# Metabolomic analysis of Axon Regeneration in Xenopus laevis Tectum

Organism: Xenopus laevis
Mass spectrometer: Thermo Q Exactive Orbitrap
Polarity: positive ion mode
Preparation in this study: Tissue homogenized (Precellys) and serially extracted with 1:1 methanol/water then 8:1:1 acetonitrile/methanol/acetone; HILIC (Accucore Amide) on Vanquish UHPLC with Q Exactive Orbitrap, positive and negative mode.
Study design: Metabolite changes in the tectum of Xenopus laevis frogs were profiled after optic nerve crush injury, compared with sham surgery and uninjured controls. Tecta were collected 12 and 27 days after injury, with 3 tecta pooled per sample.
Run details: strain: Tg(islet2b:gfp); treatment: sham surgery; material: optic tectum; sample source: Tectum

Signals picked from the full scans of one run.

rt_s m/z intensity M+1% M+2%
50 280.299 6.5e5 - -
50 330.314 6.4e5 - -
50 186.185 6.3e5 - -
50 482.403 6.2e5 - -
50 581.364 6.2e5 - -
50 437.234 6.1e5 - -
50 202.179 6.1e5 - -
50 158.153 5.9e5 - -
50 121.974 5.9e5 - -
50 374.340 5.8e5 - -
50 371.091 5.7e5 - -
50 633.295 5.5e5 - -
50 449.347 5.5e5 - -
50 520.331 5.3e5 - -
50 708.486 5.3e5 45 -
50 91.054 5.3e5 - -
50 468.388 5.3e5 - -
50 123.079 5.2e5 - -
50 220.090 5.1e5 - -
50 625.390 5.0e5 - -
50 172.169 5.0e5 - -
50 729.416 5.0e5 - -
50 571.299 5.0e5 40 53
50 324.150 5.0e5 - -
50 429.371 4.9e5 - -
50 518.309 4.9e5 - -
50 615.325 4.9e5 - -
50 228.231 4.8e5 - -
50 299.305 4.8e5 - -
50 380.336 4.7e5 - -
50 410.346 4.7e5 - -
50 400.304 4.7e5 - -
50 414.214 4.7e5 - -
50 763.377 4.7e5 - -
50 742.447 4.6e5 - -
50 516.293 4.6e5 46 -
50 214.216 4.6e5 - -
50 137.045 4.4e5 - -
50 212.149 4.4e5 - -
50 465.260 4.4e5 - -
50 285.289 4.4e5 - -
50 376.258 4.3e5 - -
50 434.265 4.3e5 - -
50 337.145 4.1e5 - -
50 473.249 4.1e5 - -
50 424.362 4.1e5 - -
50 366.320 4.1e5 - -
50 81.045 4.1e5 - -
50 414.335 4.0e5 - -
50 140.068 4.0e5 - -
50 312.361 4.0e5 - -
50 179.063 3.9e5 - -
50 169.169 3.9e5 - -
50 481.260 3.9e5 - -
50 439.221 3.9e5 - -
50 219.094 3.9e5 - -
50 384.346 3.9e5 - -
50 258.278 3.8e5 - -
50 305.167 3.8e5 - -
50 434.311 3.7e5 - -
50 165.138 3.6e5 - -
50 71.082 3.6e5 - -
50 946.774 3.6e5 66 -
50 268.211 3.6e5 - -
50 429.317 3.4e5 - -
50 721.504 3.3e5 42 -
50 396.331 3.3e5 - -
50 90.977 3.3e5 - -
50 252.143 3.2e5 - -
50 95.061 3.2e5 - -
50 698.533 3.2e5 47 -
50 122.096 3.2e5 - -
50 100.112 3.1e5 - -
50 308.027 3.1e5 - -
50 809.481 3.1e5 - -
50 376.356 3.0e5 - -
50 415.301 3.0e5 - -
50 368.288 3.0e5 - -
50 659.351 3.0e5 - -
50 240.966 2.9e5 - -
50 786.474 2.9e5 - -
50 669.416 2.9e5 - -
50 415.210 2.8e5 - -
50 807.403 2.8e5 - -
50 752.512 2.7e5 - -
50 228.195 2.7e5 - -
50 382.330 2.6e5 - -
50 155.154 2.6e5 - -
50 196.205 2.6e5 - -
50 444.307 2.5e5 - -
50 308.242 2.3e5 - -
50 796.539 2.3e5 - -
50 500.299 2.2e5 - -
50 226.951 2.1e5 - -
50 710.515 2.0e5 - -
50 527.309 1.9e5 - -
50 540.372 1.9e5 - -
50 121.016 1.9e5 - -
50 91.054 1.9e5 - -
55 365.156 2.0e6 - -
55 314.304 2.0e6 18 -
55 217.104 2.0e6 - -
55 81.045 1.9e6 - -
55 326.377 1.9e6 - -
55 318.278 1.8e6 - -
55 553.312 1.8e6 31 -
55 220.090 1.8e6 - -
55 631.299 1.8e6 38 33
55 133.076 1.7e6 - -
55 270.278 1.7e6 - -
55 179.063 1.7e6 - -
55 349.182 1.7e6 - -
55 437.192 1.7e6 24 -
55 587.273 1.7e6 - -
55 321.130 1.6e6 - -
55 409.182 1.6e6 - -
55 493.312 1.5e6 25 -
55 414.214 1.5e6 16 19
55 641.364 1.5e6 33 -
55 101.108 1.5e6 - -
55 399.249 1.5e6 21 -
55 443.333 1.4e6 - -
55 576.408 1.4e6 39 -
55 356.315 1.4e6 - -
55 344.227 1.3e6 - -
55 300.201 1.3e6 - -
55 208.117 1.3e6 - -
55 160.133 1.3e6 - -
55 488.356 1.3e6 24 -
55 277.113 1.3e6 - -
55 453.208 1.3e6 - -
55 537.338 1.3e6 26 -
55 532.382 1.3e6 34 -
55 348.325 1.3e6 - -
55 509.286 1.2e6 30 -
55 121.974 1.2e6 - -
55 487.359 1.2e6 - -
55 388.253 1.2e6 - -
55 438.377 1.2e6 24 -
55 543.247 1.2e6 23 -
55 100.112 1.2e6 - -
55 277.104 1.2e6 - -
55 141.138 1.2e6 - -
55 526.430 1.1e6 28 -
55 242.283 1.1e6 - -
55 129.138 1.1e6 - -
55 430.242 1.1e6 - -
55 482.403 1.1e6 29 -
55 393.208 1.1e6 - -
55 675.325 1.1e6 - -
55 477.342 1.1e6 25 -
55 158.154 1.1e6 - -
55 566.344 1.1e6 30 -
55 219.094 1.1e6 - -
55 125.107 1.1e6 - -
55 708.509 1.1e6 42 -
55 685.390 1.1e6 42 -
55 680.478 1.1e6 - -
55 479.357 1.1e6 - -
55 415.302 1.0e6 21 -
55 429.317 1.0e6 32 -
55 610.370 1.0e6 32 35
55 432.279 1.0e6 25 -
55 204.058 1.0e6 - -
55 202.180 1.0e6 - -
55 173.107 9.9e5 - -
55 620.434 9.8e5 48 -
55 527.273 9.8e5 37 30
55 449.286 9.7e5 - -
55 473.343 9.6e5 - -
55 547.359 9.6e5 - -
55 719.351 9.5e5 40 46
55 654.396 9.4e5 - -
55 473.250 9.3e5 - -
55 188.164 9.3e5 - -
55 459.327 9.2e5 - -
55 302.283 9.1e5 - -
55 581.364 9.1e5 34 -
55 172.979 9.1e5 - -
55 522.318 9.0e5 28 -
55 132.003 9.0e5 - -
55 273.166 8.9e5 - -
55 127.123 8.8e5 - -
55 193.181 8.7e5 - -
55 468.388 8.7e5 30 -
55 410.346 8.7e5 - -
55 503.333 8.7e5 26 -
55 174.148 8.6e5 - -
55 394.351 8.6e5 26 -
55 415.210 8.6e5 34 -
55 172.169 8.5e5 - -
55 462.348 8.4e5 - -
55 186.185 8.4e5 - -
55 497.234 8.4e5 - -
55 516.294 8.3e5 - -
55 454.372 8.3e5 26 -
55 137.045 8.2e5 - -
55 280.299 8.2e5 - -
55 330.314 8.1e5 - -
55 150.127 7.9e5 - -
55 338.260 7.9e5 - -
55 571.299 7.7e5 38 30
55 570.456 7.6e5 29 -
55 376.258 7.6e5 29 -
55 483.247 7.5e5 - -
55 370.367 7.5e5 - -
55 489.317 7.4e5 - -
55 91.054 7.4e5 - -
55 437.234 7.4e5 - -
55 366.291 7.3e5 - -
55 531.385 7.3e5 - -
55 476.305 7.3e5 - -
55 313.320 7.2e5 - -
55 440.357 7.2e5 - -
55 589.270 7.2e5 - -
55 424.362 7.2e5 - -
55 195.122 7.1e5 - -
55 374.340 6.9e5 - -
55 399.307 6.9e5 - -
55 368.424 6.9e5 - -
55 434.311 6.9e5 - -
55 254.283 6.8e5 - -
55 498.399 6.8e5 39 -
55 465.260 6.8e5 - -
55 401.286 6.8e5 - -
55 615.325 6.7e5 - -
55 214.216 6.7e5 - -
55 519.328 6.7e5 - -
55 312.361 6.6e5 - -
55 664.461 6.6e5 36 -
55 242.247 6.6e5 - -
55 533.343 6.6e5 - -
55 512.414 6.5e5 - -
55 136.061 6.5e5 - -
55 272.294 6.5e5 - -
55 270.315 6.4e5 - -
55 200.200 6.4e5 - -
55 445.312 6.4e5 - -
55 102.128 6.4e5 - -
55 228.232 6.3e5 - -
55 444.330 6.3e5 - -
55 396.331 6.2e5 - -
55 698.422 6.1e5 - -
55 75.100 6.0e5 - -
55 625.390 5.9e5 - -
55 271.274 5.9e5 - -
55 240.966 5.9e5 - -
55 591.385 5.9e5 - -
55 763.377 5.9e5 - -
55 251.184 5.8e5 - -
55 459.307 5.8e5 - -
55 475.301 5.8e5 - -
55 520.331 5.8e5 - -
55 473.263 5.8e5 - -
55 122.096 5.8e5 - -
55 380.336 5.7e5 - -
55 729.416 5.7e5 - -
55 164.040 5.7e5 - -
55 659.351 5.6e5 - -
55 499.220 5.6e5 - -
55 166.086 5.6e5 - -
55 517.369 5.4e5 - -
55 140.068 5.4e5 - -
55 484.382 5.3e5 - -
55 541.260 5.3e5 - -
55 478.292 5.3e5 - -
55 503.354 5.3e5 - -
55 677.321 5.2e5 - -
55 659.581 5.2e5 - -
55 414.335 5.2e5 - -
55 158.964 5.2e5 - -
55 542.424 5.1e5 - -
55 104.104 5.1e5 - -
55 431.275 5.1e5 - -
55 305.167 5.0e5 - -
55 165.138 5.0e5 - -
55 366.320 4.9e5 - -
55 212.149 4.9e5 - -
55 114.066 4.9e5 - -
55 294.278 4.8e5 - -
55 299.306 4.8e5 - -
55 371.276 4.8e5 - -
55 429.371 4.8e5 - -
55 102.055 4.8e5 - -
55 181.133 4.8e5 - -
55 130.159 4.8e5 - -
55 136.112 4.8e5 - -
55 556.440 4.7e5 - -
55 461.286 4.6e5 - -
55 481.260 4.6e5 - -
55 867.523 4.6e5 64 -
55 669.416 4.6e5 - -
55 371.091 4.6e5 - -
55 106.065 4.6e5 - -
55 577.370 4.6e5 - -
55 563.354 4.5e5 - -
55 773.442 4.5e5 - -
55 285.289 4.4e5 - -
55 169.169 4.4e5 - -
55 405.260 4.3e5 - -
55 213.138 4.2e5 - -
55 81.988 4.1e5 - -
55 742.447 4.1e5 - -
55 575.411 4.1e5 - -
55 71.082 4.0e5 - -
55 635.411 4.0e5 - -
55 258.278 4.0e5 - -
55 614.482 4.0e5 - -
55 528.409 3.9e5 - -
55 183.149 3.9e5 - -
55 703.377 3.9e5 - -
55 337.145 3.9e5 - -
55 328.320 3.8e5 - -
55 564.357 3.8e5 - -
55 123.971 3.8e5 - -
55 155.154 3.8e5 - -
55 226.951 3.7e5 - -
55 505.312 3.6e5 - -
55 708.487 3.6e5 - -
55 809.481 3.6e5 61 -
55 483.164 3.5e5 - -
55 387.086 3.4e5 - -
55 713.442 3.4e5 - -
55 120.081 3.4e5 - -
55 390.335 3.4e5 - -
55 549.338 3.3e5 - -
55 327.072 3.3e5 - -
55 245.110 3.3e5 - -
55 228.195 3.3e5 - -
55 586.451 3.2e5 - -
55 561.395 3.2e5 - -
55 97.040 3.0e5 - -
55 415.280 3.0e5 - -
55 308.027 2.9e5 - -
55 244.226 2.9e5 - -
55 600.466 2.8e5 - -
55 786.473 2.8e5 - -
55 250.118 2.7e5 - -
55 496.419 2.6e5 - -
55 747.402 2.5e5 - -
55 367.103 2.5e5 - -
55 547.380 2.4e5 - -
55 400.304 2.3e5 - -
55 200.164 2.3e5 - -
55 608.383 2.2e5 - -
55 656.392 2.2e5 - -
55 196.205 2.2e5 - -
60 263.088 1.9e6 20 -
60 299.120 1.8e6 19 -
60 305.156 1.7e6 - -
60 452.320 1.6e6 26 -
60 119.118 1.5e6 - -
60 132.003 1.4e6 - -
60 132.102 1.4e6 - -
60 261.130 1.4e6 - -
60 443.333 1.3e6 - -
60 153.138 1.2e6 - -
60 146.980 1.2e6 - -
60 155.144 1.1e6 - -
60 414.214 1.1e6 21 -
60 179.063 1.1e6 - -
60 228.268 1.1e6 - -
60 314.304 1.1e6 22 -
60 217.104 1.0e6 - -
60 118.086 1.0e6 - -
60 321.130 9.8e5 - -
60 399.249 9.7e5 16 -
60 498.398 9.2e5 25 -
60 680.478 9.2e5 53 -
60 270.278 8.5e5 20 -
60 516.294 7.6e5 27 -
60 182.054 7.6e5 - -
60 570.456 7.2e5 31 -
60 139.123 7.1e5 - -
60 432.279 7.0e5 26 -
60 473.250 6.8e5 - -
60 173.107 6.5e5 - -
60 121.974 6.4e5 - -
60 461.347 6.3e5 - -
60 219.094 6.2e5 - -
60 563.354 6.0e5 - -
60 424.362 5.7e5 - -
60 476.305 5.4e5 28 -
60 461.286 5.3e5 - -
60 208.117 5.1e5 - -
60 242.283 5.1e5 - -
60 160.133 5.1e5 - -
60 327.072 4.9e5 - -
60 385.291 4.7e5 - -
60 499.220 4.7e5 - -
60 129.138 4.7e5 - -
60 302.283 4.6e5 - -
60 273.166 4.6e5 - -
60 415.210 4.6e5 - -
60 371.275 4.5e5 - -
60 405.260 4.5e5 - -
60 518.309 4.5e5 - -
60 380.336 4.5e5 - -
60 371.091 4.4e5 - -
60 313.320 4.4e5 - -
